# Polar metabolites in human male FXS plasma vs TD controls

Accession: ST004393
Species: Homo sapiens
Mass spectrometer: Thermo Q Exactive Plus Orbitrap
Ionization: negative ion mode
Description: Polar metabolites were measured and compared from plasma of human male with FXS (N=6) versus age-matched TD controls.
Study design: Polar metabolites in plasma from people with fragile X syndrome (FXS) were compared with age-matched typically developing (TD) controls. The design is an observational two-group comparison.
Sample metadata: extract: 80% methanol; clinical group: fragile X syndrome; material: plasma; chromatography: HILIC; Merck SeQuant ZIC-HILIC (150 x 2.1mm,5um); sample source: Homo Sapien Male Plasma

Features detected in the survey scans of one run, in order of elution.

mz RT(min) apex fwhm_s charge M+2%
182.046 6.40 1.0e5 13 - -
137.023 6.40 9.5e4 30 - -
178.072 6.40 9.5e4 10 - -
364.889 6.40 6.6e4 31 - -
220.083 6.40 6.4e4 3 - -
187.097 6.43 4.3e5 19 - -
152.995 6.43 2.5e5 11 - -
193.071 6.43 2.1e5 37 - -
319.067 6.43 5.0e5 14 1 2
312.019 6.43 7.8e4 13 - -
122.975 6.45 4.0e5 76 - -
121.087 6.45 3.1e5 14 - -
255.132 6.45 2.1e5 10 - -
175.072 6.45 1.4e5 14 - -
103.998 6.45 1.3e5 61 - -
117.068 6.45 1.1e5 11 - -
291.037 6.45 9.8e4 9 - -
235.953 6.45 7.1e4 23 - -
290.037 6.45 7.1e5 16 - -
313.931 6.47 1.5e5 22 - -
128.071 6.47 1.5e5 19 - -
136.014 6.47 7.1e4 6 - -
175.953 6.47 6.9e4 7 - -
391.908 6.47 6.5e4 10 - -
430.836 6.47 6.3e4 27 - -
300.040 6.48 1.8e5 50 1 5
131.034 6.50 6.5e5 14 - -
311.902 6.50 1.7e5 34 - -
211.028 6.50 7.9e4 10 - -
292.034 6.50 6.3e4 14 - -
80.964 6.52 6.3e5 23 - -
293.891 6.52 2.9e5 32 - -
144.066 6.52 1.2e5 99 - -
89.036 6.52 7.7e4 6 - -
234.921 6.55 3.4e5 74 - -
294.888 6.55 1.9e5 48 - -
116.075 6.55 1.6e5 7 - -
172.964 6.55 1.0e5 7 - -
370.869 6.55 2.7e5 47 1 25
145.061 6.57 1.0e5 21 - -
168.049 6.57 6.7e4 36 - -
216.033 6.59 2.9e5 11 - -
134.972 6.59 8.6e4 26 - -
156.951 6.59 8.4e4 17 - -
220.101 6.59 8.4e4 9 - -
138.055 6.59 6.5e4 10 - -
246.044 6.62 8.0e4 10 - -
251.101 6.62 1.1e5 7 - -
140.045 6.64 9.5e4 7 - -
114.050 6.66 1.4e5 6 - -
180.059 6.66 1.1e5 7 - -
76.003 6.66 9.3e4 6 - -
309.007 6.66 8.5e4 18 - -
163.985 6.66 8.3e4 16 - -
170.081 6.66 8.2e4 57 - -
317.112 6.66 8.1e4 16 - -
288.021 6.67 5.6e5 13 - -
150.055 6.69 9.7e4 20 - -
217.108 6.69 8.3e4 9 - -
139.039 6.69 6.6e4 19 - -
150.041 6.69 6.6e4 20 - -
115.050 6.69 6.4e4 7 - -
78.973 6.71 8.3e4 38 - -
208.992 6.71 7.0e4 10 - -
277.185 6.71 6.3e4 50 - -
133.051 6.74 7.9e5 16 - -
187.108 6.74 2.6e5 13 - -
119.072 6.74 2.5e5 14 - -
134.071 6.74 2.0e5 17 - -
94.976 6.74 1.6e5 11 - -
169.080 6.74 1.2e5 14 - -
188.093 6.74 1.0e5 11 - -
213.077 6.74 9.8e4 13 - -
137.023 6.74 9.1e4 24 - -
182.070 6.74 9.0e4 6 - -
115.052 6.74 8.8e4 11 - -
180.076 6.74 8.4e4 9 - -
178.072 6.74 8.2e4 24 - -
170.046 6.74 7.6e4 6 - -
399.097 6.74 6.4e4 13 - -
225.089 6.76 2.6e5 7 - -
156.056 6.76 2.5e5 13 - -
158.071 6.76 1.9e5 6 - -
211.073 6.76 1.9e5 13 - -
155.035 6.76 1.6e5 4 - -
142.040 6.76 1.5e5 11 - -
215.093 6.76 1.4e5 24 - -
226.073 6.76 1.4e5 13 - -
94.003 6.76 1.3e5 13 - -
162.077 6.76 1.3e5 17 - -
158.035 6.76 1.3e5 11 - -
169.051 6.76 1.2e5 14 - -
253.084 6.76 1.1e5 4 - -
232.084 6.76 1.1e5 5 - -
223.073 6.76 1.1e5 21 - -
182.046 6.76 1.0e5 11 - -
212.057 6.76 9.9e4 13 - -
108.032 6.76 8.6e4 9 - -
122.071 6.76 8.4e4 16 - -
203.057 6.76 8.0e4 17 - -
